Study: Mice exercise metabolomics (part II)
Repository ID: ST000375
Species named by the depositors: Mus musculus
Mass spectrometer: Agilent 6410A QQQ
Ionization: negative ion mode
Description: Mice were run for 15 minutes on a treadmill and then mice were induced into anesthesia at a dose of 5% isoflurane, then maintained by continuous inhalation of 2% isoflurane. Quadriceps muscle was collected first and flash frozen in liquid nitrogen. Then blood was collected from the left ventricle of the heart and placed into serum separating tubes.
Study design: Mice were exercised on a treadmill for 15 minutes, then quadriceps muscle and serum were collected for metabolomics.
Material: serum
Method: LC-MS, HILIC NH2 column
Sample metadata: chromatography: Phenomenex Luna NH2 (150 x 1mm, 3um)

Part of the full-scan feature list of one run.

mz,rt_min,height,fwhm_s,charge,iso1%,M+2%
501.269,17.46,1.0e3,74,-,-,-
274.886,17.46,9.8e2,21,-,-,-
132.873,17.46,8.0e2,12,-,-,-
268.904,17.47,1.2e3,12,-,-,-
214.915,17.49,1.9e3,14,-,-,-
396.867,17.49,1.6e3,87,-,-,-
289.911,17.49,1.3e3,13,-,-,-
365.889,17.49,8.1e2,9,-,-,-
283.272,17.51,2.1e3,14,-,-,-
297.831,17.51,1.9e3,8,-,-,-
59.020,17.51,8.8e2,14,-,-,-
341.040,17.51,8.0e2,7,-,-,-
196.907,17.52,1.8e3,45,-,-,-
173.965,17.52,1.5e3,8,-,-,-
259.924,17.52,8.8e2,22,-,-,-
274.883,17.54,1.5e3,35,-,-,-
285.099,17.54,1.2e3,8,-,-,-
259.818,17.54,1.0e3,21,-,-,-
212.932,17.54,8.5e2,13,-,-,-
141.019,17.54,8.2e2,22,-,-,-
155.949,17.54,8.1e2,22,-,-,-
489.282,17.56,1.7e3,45,1,43,-
477.272,17.56,1.1e3,13,-,-,-
141.023,17.56,1.0e3,17,-,-,-
198.961,17.56,8.4e2,15,-,-,-
433.298,17.57,1.7e3,234,-,-,-
116.931,17.57,1.1e3,18,-,-,-
449.293,17.57,9.6e2,29,-,-,-
195.910,17.59,1.7e3,13,-,-,-
143.115,17.59,1.1e3,27,-,-,-
339.039,17.59,1.1e3,9,-,-,-
601.326,17.59,9.2e2,8,-,-,-
255.826,17.61,2.4e3,10,-,-,-
198.954,17.61,1.0e3,14,-,-,-
350.864,17.62,1.4e3,14,-,-,-
422.013,17.64,2.3e3,11,1,17,-
518.008,17.64,1.8e3,8,-,-,-
747.093,17.64,1.7e3,7,1,35,-
176.900,17.64,1.5e3,9,-,-,-
595.986,17.64,8.7e2,7,-,-,-
